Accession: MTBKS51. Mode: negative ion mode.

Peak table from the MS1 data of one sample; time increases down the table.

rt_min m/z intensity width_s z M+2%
11.75 125.873 3.2e1 18 - -
11.75 100.933 1.8e1 12 - -
11.75 162.983 8.8e0 6 - -
11.76 127.874 2.0e1 8 - -
11.76 103.915 7.6e0 11 - -
11.79 184.859 1.1e1 2 - -
11.79 145.933 9.1e0 4 - -
11.80 199.809 3.4e1 4 - -
11.80 112.981 1.0e1 3 - -
11.80 887.673 8.1e0 3 - -
11.80 179.845 8.1e0 4 - -
11.81 164.836 2.0e1 20 - -
11.81 279.153 9.8e0 8 - -
11.81 100.915 9.4e0 3 - -
11.81 277.178 7.9e0 3 - -
11.82 134.897 3.0e1 4 - -
11.82 141.874 1.1e1 4 - -
11.82 135.899 7.2e0 4 - -
11.83 162.840 5.8e1 34 - -
11.83 159.875 1.0e1 7 - -
11.83 114.950 7.1e0 5 - -
11.86 153.873 9.5e0 5 - -
11.86 102.911 7.1e0 9 - -
11.87 115.920 5.7e1 22 - -
11.88 143.864 1.0e1 4 - -
11.88 145.933 8.1e0 5 - -
11.89 168.835 5.5e1 5 - -
11.90 206.979 1.1e1 4 - -
11.90 118.992 7.1e0 7 - -
11.91 297.736 1.1e1 3 - -
11.91 887.660 1.1e1 4 - -
11.91 138.869 2.5e1 10 - -
11.91 311.175 9.6e0 4 - -
11.92 135.908 7.1e0 3 - -
11.93 114.936 1.1e1 5 - -
11.94 311.160 1.0e1 4 - -
11.95 199.806 4.5e1 12 - -
11.96 277.158 1.1e1 4 - -
11.96 162.983 1.0e1 7 - -
11.97 137.009 3.5e1 24 - -
11.97 146.937 1.2e1 4 - -
11.97 171.832 8.1e0 4 - -
11.97 118.998 7.1e0 5 - -
11.97 103.923 7.1e0 4 - -
11.98 405.270 2.4e1 3 - -
11.99 100.929 3.0e1 5 - -
11.99 179.840 8.1e0 2 - -
11.99 145.933 7.1e0 4 - -
12.00 153.875 8.6e0 8 - -
12.00 135.903 7.1e0 5 - -
12.01 125.926 8.2e0 4 - -
12.02 201.797 1.3e1 6 - -
12.03 136.875 4.9e1 27 - -
12.04 174.830 4.4e1 25 - -
12.04 485.276 2.4e1 3 - -
12.04 171.827 7.1e0 3 - -
12.05 141.864 1.3e1 8 - -
12.05 159.870 8.1e0 6 - -
12.06 195.812 6.3e1 15 - -
12.06 101.932 1.0e1 2 - -
12.06 143.863 7.8e0 6 - -
12.07 199.805 4.3e1 18 - -
12.07 114.934 8.2e0 4 - -
12.08 279.165 1.3e1 6 - -
12.08 135.899 8.1e0 4 - -
12.08 309.171 7.1e0 4 - -
12.08 134.985 7.1e0 6 - -
12.08 339.200 9.1e0 8 - -
12.11 180.864 1.1e1 4 - -
12.11 118.931 1.0e1 5 - -
12.11 306.694 8.1e0 3 - -
12.13 138.876 2.1e1 4 - -
12.13 176.826 1.4e1 6 - -
12.13 206.827 9.1e0 5 - -
12.14 314.744 1.2e1 3 - -
12.14 173.828 8.5e0 7 - -
12.17 174.831 5.1e1 4 - -
12.17 144.908 8.6e0 4 - -
12.17 451.321 8.1e0 5 - -
12.18 127.871 2.6e1 28 - -
12.18 100.929 2.6e1 15 - -
12.19 137.010 2.2e1 3 - -
12.20 162.839 4.5e1 10 - -
12.20 208.828 7.7e0 6 - -
12.20 183.020 7.1e0 4 - -
12.21 195.812 6.4e1 47 - -
12.22 157.865 9.1e0 4 - -
12.22 118.996 9.1e0 5 - -
12.23 115.920 5.5e1 19 - -
12.23 199.803 3.3e1 3 - -
12.23 183.020 7.1e0 4 - -
12.24 485.279 3.6e1 10 - -
12.24 178.865 1.5e1 7 - -
12.24 112.987 9.1e0 3 - -
12.24 102.912 8.9e0 4 - -
12.24 104.914 7.1e0 4 - -
12.26 137.008 2.7e1 13 - -
12.26 114.940 1.2e1 3 - -
12.27 174.827 4.6e1 6 - -
12.28 134.876 3.8e1 8 - -
12.29 140.866 1.3e1 4 - -
12.30 163.868 1.0e1 6 - -
12.30 125.874 2.5e1 24 - -
12.30 153.876 7.1e0 5 - -
12.31 146.938 8.1e0 4 - -
12.32 405.265 2.3e1 12 - -
12.32 126.882 7.7e0 9 - -
12.33 160.842 5.9e1 36 - -
12.33 174.832 4.1e1 3 - -
12.35 138.874 3.0e1 4 - -
12.35 102.951 1.1e1 5 - -
12.36 102.947 1.4e1 9 - -
12.36 140.868 1.3e1 12 - -
12.37 112.986 1.0e1 7 - -
12.38 118.930 7.1e0 3 - -
12.39 180.866 1.5e1 3 - -
12.41 134.986 8.1e0 4 - -
12.41 326.745 8.1e0 7 - -
12.41 183.021 7.1e0 5 - -
12.41 178.975 9.1e0 3 - -
12.42 100.933 2.5e1 16 - -
12.42 176.829 2.4e1 4 - -
12.42 311.164 2.1e1 4 - -
12.42 265.149 1.2e1 7 - -
12.46 206.823 8.1e0 3 - -
12.46 199.806 3.9e1 6 - -
12.48 134.884 5.1e1 6 - -
12.49 114.937 1.6e1 4 - -
12.50 178.982 8.7e0 6 - -
12.52 162.838 5.5e1 27 - -
12.52 311.168 3.0e1 6 - -
12.52 164.837 2.2e1 3 - -
12.52 171.835 8.2e0 4 - -
12.53 304.706 1.3e1 5 - -
12.54 324.759 9.1e0 5 - -
12.54 314.745 8.7e0 2 - -
12.55 199.802 2.8e1 5 - -
12.55 182.860 1.2e1 6 - -
12.56 197.811 5.6e1 5 - -
12.56 102.949 1.6e1 9 - -
12.56 134.992 8.1e0 4 - -
12.57 138.870 2.9e1 15 - -
12.57 143.860 7.1e0 5 - -
12.57 311.172 3.7e1 9 - -
12.58 318.730 1.5e1 4 - -
12.58 161.868 1.3e1 8 - -
12.59 137.008 2.9e1 19 - -
12.59 901.656 8.1e0 8 - -
12.59 110.944 7.1e0 4 - -
12.60 325.184 1.6e1 4 - -
12.60 118.931 7.4e0 6 - -
12.60 162.988 7.1e0 4 - -
12.61 117.929 2.2e1 7 - -
12.61 163.869 1.1e1 3 - -
12.61 102.908 9.1e0 4 - -
12.61 216.849 8.1e0 5 - -
12.63 308.700 1.0e1 5 - -
12.64 162.842 4.4e1 4 - -
12.65 174.830 6.0e1 8 - -
12.65 199.805 3.9e1 9 - -
12.66 164.839 2.2e1 7 - -
12.67 134.882 4.8e1 4 - -
12.67 180.865 2.1e1 5 - -
12.67 318.716 9.1e0 3 - -
12.67 134.986 8.1e0 4 - -
12.67 187.871 7.1e0 6 - -
12.68 125.871 1.6e1 5 - -
12.68 140.865 1.6e1 7 - -
12.68 406.273 8.1e0 4 - -
12.70 102.946 1.6e1 9 - -
12.71 100.931 2.9e1 6 - -
12.71 312.743 9.9e0 5 - -
12.72 174.830 5.5e1 7 - -
12.72 888.699 1.6e1 7 - -
12.73 485.280 6.9e1 19 - -
12.74 180.863 1.9e1 5 - -
12.74 141.868 9.1e0 4 - -
12.74 135.899 8.1e0 6 - -
12.74 134.877 3.2e1 5 - -
12.75 197.805 5.8e1 5 - -
12.75 311.167 3.5e1 9 - -
12.76 162.842 4.9e1 11 - -
12.76 270.863 9.1e0 4 - -
12.76 206.819 7.1e0 6 - -
12.77 316.731 1.6e1 4 - -
12.78 887.685 3.0e1 6 - -
12.80 405.269 3.1e1 9 - -
12.80 125.873 2.0e1 4 - -
12.80 102.912 1.0e1 10 - -
12.82 136.877 4.7e1 6 - -
12.82 164.842 1.3e1 5 - -
12.83 174.827 4.9e1 4 - -
12.83 199.805 3.7e1 15 - -
12.83 325.187 1.7e1 5 - -
12.84 117.926 2.2e1 6 - -
12.84 180.865 1.8e1 4 - -
12.84 112.986 1.2e1 9 - -
12.84 197.811 5.7e1 2 - -
12.84 486.282 3.2e1 5 - -
12.84 178.864 1.2e1 4 - -
